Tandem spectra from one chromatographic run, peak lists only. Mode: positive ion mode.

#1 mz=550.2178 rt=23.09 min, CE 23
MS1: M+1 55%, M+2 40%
{60.7043, 82.3}
{64.7338, 100.0}
{64.9646, 84.4}
{66.1520, 88.2}
{66.3424, 81.0}
{70.5870, 85.4}
{97.8280, 95.1}
{126.6494, 98.3}
{196.9831, 92.0}
{217.1214, 78.3}

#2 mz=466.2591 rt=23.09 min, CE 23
{61.0635, 68.2}
{106.9249, 49.6}
{178.9200, 59.4}
{202.0658, 100.0}
{250.0514, 51.3}
{323.7974, 66.6}
{393.9972, 57.7}
{409.4930, 54.2}
{421.8531, 57.4}

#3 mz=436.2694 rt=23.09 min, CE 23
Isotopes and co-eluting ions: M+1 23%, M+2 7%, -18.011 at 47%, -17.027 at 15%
{64.9476, 97.3}
{113.0130, 90.0}
{131.9495, 88.4}
{239.7845, 100.0}
{307.7001, 91.3}

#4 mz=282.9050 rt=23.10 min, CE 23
{88.0977, 82.6}
{90.0113, 84.1}
{134.1190, 88.1}
{152.8224, 100.0}
{156.0047, 84.9}
{185.9927, 86.0}
{218.8160, 79.3}
{279.8309, 91.6}

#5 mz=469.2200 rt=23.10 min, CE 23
{132.9435, 22.9}
{136.9192, 25.8}
{265.1858, 23.6}
{265.2050, 26.3}
{308.2917, 24.4}
{449.4256, 31.2}
{469.2197, 100.0}

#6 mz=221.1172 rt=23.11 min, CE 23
{55.9294, 7.1}
{67.0671, 6.3}
{90.9767, 28.1}
{208.8388, 7.3}
{221.1173, 100.0}

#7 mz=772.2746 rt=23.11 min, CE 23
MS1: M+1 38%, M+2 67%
{91.8835, 97.7}
{144.9610, 89.3}
{173.2263, 97.6}
{369.8430, 100.0}
{410.3153, 92.9}

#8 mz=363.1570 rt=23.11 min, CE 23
{76.9944, 15.3}
{220.1746, 18.8}
{233.0547, 57.2}
{241.2263, 16.2}
{294.8798, 18.1}
{341.2923, 19.0}
{363.1571, 100.0}

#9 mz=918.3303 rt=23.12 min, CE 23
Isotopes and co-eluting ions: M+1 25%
{321.3434, 84.4}
{349.0123, 100.0}
{392.7787, 81.1}
{733.4355, 94.4}

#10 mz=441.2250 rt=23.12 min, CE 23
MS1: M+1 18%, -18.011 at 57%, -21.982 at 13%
{51.0499, 4.0}
{56.0472, 4.1}
{73.0845, 4.1}
{87.8790, 4.9}
{134.8810, 4.4}
{258.8187, 5.6}
{307.7197, 4.3}
{342.0335, 5.2}
{441.2245, 100.0}

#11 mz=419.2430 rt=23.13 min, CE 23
{72.8903, 82.2}
{101.9300, 83.4}
{269.0860, 92.3}
{282.9050, 100.0}
{355.3869, 72.1}

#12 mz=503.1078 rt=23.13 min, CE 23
{149.0447, 29.6}
{167.0552, 29.6}
{281.0518, 30.7}
{299.0618, 100.0}
{415.0360, 65.1}
{503.1018, 35.0}

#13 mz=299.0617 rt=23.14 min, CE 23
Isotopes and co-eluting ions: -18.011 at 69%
{61.9235, 80.3}
{62.0716, 88.3}
{70.0643, 78.6}
{80.1000, 100.0}
{91.0258, 71.3}
{103.0924, 80.2}
{122.0168, 90.8}
{225.1275, 84.4}
{260.0559, 71.6}
{299.0610, 98.3}

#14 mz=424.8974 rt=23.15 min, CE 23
{205.1270, 72.4}
{205.1694, 71.1}
{217.1367, 72.1}
{356.8481, 100.0}
{387.9539, 80.8}

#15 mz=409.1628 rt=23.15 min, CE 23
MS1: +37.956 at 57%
{73.9366, 17.3}
{76.9557, 17.3}
{111.9644, 16.7}
{154.9226, 18.1}
{192.8454, 22.6}
{224.7795, 21.4}
{318.7911, 23.2}
{332.2323, 19.4}
{409.1632, 100.0}

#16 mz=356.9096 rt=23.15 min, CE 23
{51.0046, 60.7}
{67.0538, 57.3}
{218.2123, 60.0}
{270.9262, 55.8}
{287.0055, 100.0}

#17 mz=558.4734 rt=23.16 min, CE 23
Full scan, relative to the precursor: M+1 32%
{70.9504, 76.7}
{120.8859, 76.8}
{126.9960, 82.3}
{179.1433, 74.1}
{193.0848, 78.3}
{340.9466, 86.9}
{346.7973, 75.3}
{445.2586, 100.0}

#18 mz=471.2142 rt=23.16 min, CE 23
{54.0382, 21.9}
{77.9263, 23.2}
{78.9697, 22.4}
{256.2368, 23.7}
{300.0806, 22.8}
{373.4464, 21.7}
{430.9710, 20.1}
{438.9991, 20.3}
{471.2156, 100.0}

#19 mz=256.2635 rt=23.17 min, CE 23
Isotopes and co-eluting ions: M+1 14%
{153.1751, 1.1}
{256.2635, 100.0}

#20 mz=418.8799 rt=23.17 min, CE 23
{53.0025, 52.5}
{106.9116, 52.6}
{158.8556, 57.1}
{179.9955, 60.3}
{282.9071, 57.5}
{292.1550, 54.7}
{350.8916, 100.0}
{373.0093, 54.6}

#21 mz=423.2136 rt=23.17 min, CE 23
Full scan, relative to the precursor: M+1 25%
{66.9809, 10.1}
{334.3746, 9.4}
{395.2629, 8.4}
{412.2974, 8.5}
{423.2137, 100.0}

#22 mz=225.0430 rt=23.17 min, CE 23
{153.1871, 27.0}
{202.0888, 57.7}
{225.0430, 100.0}

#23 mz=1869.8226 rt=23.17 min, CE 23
{185.5958, 69.2}
{188.1870, 100.0}
{188.7565, 69.5}
{308.0157, 74.8}
{418.6366, 85.2}
{450.8687, 77.8}
{639.7037, 80.6}

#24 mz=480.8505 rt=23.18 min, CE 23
{58.0298, 80.9}
{75.9839, 100.0}
{86.0855, 92.8}
{186.1981, 87.6}
{248.9132, 76.7}
{254.1004, 84.2}
{282.7565, 73.2}

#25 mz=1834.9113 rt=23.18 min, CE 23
{180.3450, 84.2}
{197.2869, 78.3}
{650.8519, 77.2}
{708.2805, 100.0}
{956.4319, 87.2}
{956.5792, 88.7}
{995.9231, 83.5}
{1003.6139, 89.7}

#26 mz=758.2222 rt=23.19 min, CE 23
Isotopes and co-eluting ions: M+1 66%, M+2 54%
{149.0449, 7.7}
{167.0555, 9.6}
{221.0847, 13.0}
{225.0434, 8.4}
{239.0960, 14.0}
{281.0507, 29.3}
{295.1039, 7.4}
{299.0616, 100.0}
{355.0695, 32.2}
{359.0286, 32.3}
{415.0364, 32.2}
{429.0887, 53.4}
{503.1064, 45.5}
{758.2227, 7.5}

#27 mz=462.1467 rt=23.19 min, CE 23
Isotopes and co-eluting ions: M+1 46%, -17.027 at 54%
{62.6075, 76.7}
{64.4987, 89.3}
{88.9780, 87.4}
{89.4657, 100.0}
{112.4598, 81.1}
{135.4371, 92.4}
{160.7495, 88.6}
{349.8066, 93.6}
{446.2904, 77.8}

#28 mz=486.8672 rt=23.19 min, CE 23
{74.0731, 99.5}
{102.8772, 95.2}
{172.7952, 100.0}
{228.8040, 97.0}
{271.0363, 94.1}
{303.0743, 94.7}
{409.2780, 94.8}
{415.3607, 91.0}

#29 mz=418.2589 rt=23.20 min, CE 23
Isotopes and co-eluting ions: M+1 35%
{51.6586, 72.3}
{52.6444, 73.4}
{54.6103, 68.8}
{56.3163, 64.7}
{100.8095, 70.7}
{113.5349, 69.7}
{116.4016, 70.9}
{116.6539, 64.8}
{282.9041, 100.0}
{350.8931, 85.3}

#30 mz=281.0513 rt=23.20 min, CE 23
{68.0174, 42.2}
{79.0956, 37.3}
{132.1548, 41.2}
{149.0379, 38.4}
{167.1303, 38.0}
{193.8891, 42.0}
{260.1013, 45.2}
{281.0517, 100.0}

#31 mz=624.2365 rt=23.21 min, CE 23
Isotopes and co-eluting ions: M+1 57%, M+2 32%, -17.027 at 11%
{91.1208, 82.9}
{246.7254, 71.4}
{281.8562, 78.6}
{287.9717, 83.0}
{357.9754, 91.9}
{505.9858, 100.0}

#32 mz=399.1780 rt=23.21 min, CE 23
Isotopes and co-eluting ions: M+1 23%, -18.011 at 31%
{53.9476, 2.4}
{58.9662, 2.2}
{124.9775, 2.6}
{183.1432, 2.2}
{215.9302, 2.2}
{221.1072, 2.6}
{399.1776, 100.0}

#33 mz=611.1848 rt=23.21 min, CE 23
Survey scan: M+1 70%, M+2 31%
{259.8665, 32.0}
{355.0703, 41.2}
{356.0702, 92.9}
{357.0690, 100.0}
{358.0684, 94.6}

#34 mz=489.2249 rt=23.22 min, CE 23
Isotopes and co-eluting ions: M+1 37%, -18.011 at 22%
{79.8833, 7.9}
{97.9182, 6.0}
{140.9871, 6.4}
{141.9762, 6.1}
{383.0862, 6.9}
{418.9944, 8.4}
{471.8333, 6.7}
{485.5515, 6.6}
{489.2247, 100.0}

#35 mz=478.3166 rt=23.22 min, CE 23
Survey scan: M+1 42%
{81.0863, 100.0}
{100.0097, 90.0}
{118.8771, 84.6}
{184.0734, 85.2}
{205.8882, 96.6}
{315.3182, 90.0}
{470.6608, 90.1}

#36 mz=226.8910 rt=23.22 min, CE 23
{90.9764, 85.0}
{210.1850, 70.5}
{226.8904, 100.0}

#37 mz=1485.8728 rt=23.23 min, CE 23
{153.1600, 89.1}
{279.7604, 77.0}
{616.9852, 81.9}
{885.1458, 100.0}
{1072.8319, 88.7}

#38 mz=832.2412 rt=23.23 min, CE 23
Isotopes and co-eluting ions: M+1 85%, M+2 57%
{94.9764, 8.3}
{221.0847, 9.6}
{239.0958, 21.9}
{281.0518, 11.4}
{299.0623, 23.1}
{355.0700, 100.0}
{358.0756, 8.4}
{359.0296, 12.3}
{415.0377, 14.3}
{429.0889, 20.8}
{503.1079, 9.3}
{544.9271, 8.2}
{789.0577, 7.8}
{830.3595, 8.9}

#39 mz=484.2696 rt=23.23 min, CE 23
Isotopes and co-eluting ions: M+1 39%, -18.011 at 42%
{53.0169, 66.7}
{88.9040, 61.2}
{93.0492, 58.0}
{103.8973, 68.7}
{132.9848, 64.8}
{201.0344, 58.9}
{233.2537, 70.2}
{260.1132, 58.9}
{291.1506, 63.7}
{330.8232, 63.7}
{335.3714, 59.1}
{337.1990, 63.9}
{460.8380, 58.5}
{484.2747, 100.0}

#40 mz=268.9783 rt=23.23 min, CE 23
{75.9569, 79.9}
{77.8889, 87.8}
{114.0187, 87.5}
{232.0114, 78.3}
{256.2319, 100.0}

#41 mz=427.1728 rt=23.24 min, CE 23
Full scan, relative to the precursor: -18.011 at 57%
{54.0477, 14.7}
{57.9461, 14.4}
{63.0661, 15.6}
{114.0991, 13.6}
{137.1729, 14.1}
{192.7825, 15.3}
{235.2309, 14.7}
{388.3635, 14.7}
{411.3634, 14.3}
{427.1730, 100.0}

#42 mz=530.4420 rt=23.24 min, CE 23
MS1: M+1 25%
{59.0459, 87.4}
{63.0764, 83.8}
{91.1213, 94.0}
{97.0215, 78.4}
{260.9911, 90.0}
{269.8291, 90.5}
{384.1062, 88.6}
{454.5443, 100.0}
{461.4692, 82.1}
{500.1252, 87.5}

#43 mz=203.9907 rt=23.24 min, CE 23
{197.1050, 16.2}
{203.9908, 100.0}

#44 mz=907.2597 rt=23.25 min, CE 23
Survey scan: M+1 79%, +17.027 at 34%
{239.2529, 97.4}
{449.4539, 84.1}
{649.2565, 98.2}
{678.1799, 100.0}
{792.6358, 89.5}

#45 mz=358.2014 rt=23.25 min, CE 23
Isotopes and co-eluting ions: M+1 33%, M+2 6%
{116.1156, 54.4}
{125.9628, 59.8}
{187.7875, 57.7}
{202.0656, 100.0}
{262.0299, 68.8}
{280.1089, 59.6}

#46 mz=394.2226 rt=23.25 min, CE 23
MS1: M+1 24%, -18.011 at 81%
{52.0405, 73.9}
{119.9803, 79.3}
{135.8917, 92.4}
{143.1497, 89.8}
{148.0892, 100.0}
{151.8966, 74.0}
{199.9498, 94.3}

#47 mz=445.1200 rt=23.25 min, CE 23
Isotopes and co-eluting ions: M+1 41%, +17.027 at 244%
{56.9457, 29.2}
{180.1045, 34.1}
{359.0297, 100.0}
{406.8759, 35.6}

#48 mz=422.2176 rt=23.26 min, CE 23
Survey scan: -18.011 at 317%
{51.7518, 100.0}
{54.8146, 82.9}
{88.5423, 84.2}
{93.1073, 90.9}
{95.3653, 95.4}
{101.6574, 91.2}
{112.4424, 87.3}
{113.3942, 90.8}
{135.4983, 86.8}
{371.7786, 95.9}
{417.8965, 85.5}

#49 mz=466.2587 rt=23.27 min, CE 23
{134.0041, 100.0}
{156.8450, 78.4}
{165.2011, 74.3}
{173.2019, 72.8}
{200.9439, 74.9}
{219.9810, 71.6}
{239.0366, 83.3}
{268.7000, 79.8}
{275.2669, 75.9}
{293.3468, 78.0}
{307.1566, 78.2}

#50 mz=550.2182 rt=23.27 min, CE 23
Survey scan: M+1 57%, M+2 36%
{197.0754, 74.6}
{301.3674, 93.9}
{423.7324, 92.5}
{477.1387, 100.0}
{540.0050, 88.2}

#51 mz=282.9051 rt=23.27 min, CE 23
{66.9920, 87.6}
{76.7871, 80.3}
{96.7654, 90.9}
{107.0239, 100.0}
{132.6676, 93.6}
{196.2936, 91.8}
{208.4113, 87.1}

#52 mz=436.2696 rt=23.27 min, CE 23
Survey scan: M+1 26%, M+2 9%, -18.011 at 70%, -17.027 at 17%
{68.0179, 87.8}
{111.1249, 76.7}
{252.1092, 83.4}
{263.8268, 87.2}
{302.2987, 95.7}
{357.4414, 100.0}
{395.8888, 95.0}

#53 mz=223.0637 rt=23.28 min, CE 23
{50.0433, 15.9}
{80.9310, 17.9}
{86.9831, 19.5}
{87.0983, 19.3}
{204.1892, 18.5}
{223.0639, 100.0}

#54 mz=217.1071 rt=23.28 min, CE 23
{52.0802, 17.4}
{146.0480, 18.6}
{157.1118, 17.7}
{192.2231, 20.3}
{212.9383, 19.7}
{217.1068, 100.0}

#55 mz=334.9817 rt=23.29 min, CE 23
{58.9108, 86.1}
{97.9872, 100.0}
{104.0154, 92.9}
{198.1067, 97.5}
{203.0709, 90.4}
{306.8949, 85.2}

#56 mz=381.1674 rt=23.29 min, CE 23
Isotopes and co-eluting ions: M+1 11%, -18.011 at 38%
{91.9160, 5.6}
{219.0175, 6.8}
{267.2012, 7.7}
{289.8107, 6.1}
{332.1553, 6.9}
{381.1671, 100.0}

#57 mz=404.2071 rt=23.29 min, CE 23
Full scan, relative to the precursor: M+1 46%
{52.0522, 100.0}
{80.9637, 98.5}
{134.9113, 92.1}
{159.0470, 93.9}

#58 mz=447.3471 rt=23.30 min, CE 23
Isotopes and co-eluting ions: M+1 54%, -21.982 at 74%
{228.9367, 79.8}
{235.9767, 92.3}
{311.7782, 100.0}
{321.2868, 87.9}

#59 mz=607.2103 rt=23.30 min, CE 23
{110.8557, 97.6}
{126.0387, 100.0}
{366.8291, 84.6}
{417.2432, 97.3}
{441.8189, 90.0}

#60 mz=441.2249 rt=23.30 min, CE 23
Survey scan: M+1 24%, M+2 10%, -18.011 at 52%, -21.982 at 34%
{53.9526, 4.2}
{151.0495, 4.5}
{170.8446, 4.8}
{200.8643, 5.3}
{227.0715, 4.5}
{394.0200, 4.0}
{397.0333, 4.4}
{441.2248, 100.0}

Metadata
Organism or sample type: Homo sapiens
MS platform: Thermo Orbitrap Exploris 240
Study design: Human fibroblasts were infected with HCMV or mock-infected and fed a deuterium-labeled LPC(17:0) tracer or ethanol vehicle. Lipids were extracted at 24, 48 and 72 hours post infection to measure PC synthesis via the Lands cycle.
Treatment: mock infection
Strain: HFF-hTERT fibroblasts
Material: cultured fibroblast cells
Time: 24 hours post infection
Run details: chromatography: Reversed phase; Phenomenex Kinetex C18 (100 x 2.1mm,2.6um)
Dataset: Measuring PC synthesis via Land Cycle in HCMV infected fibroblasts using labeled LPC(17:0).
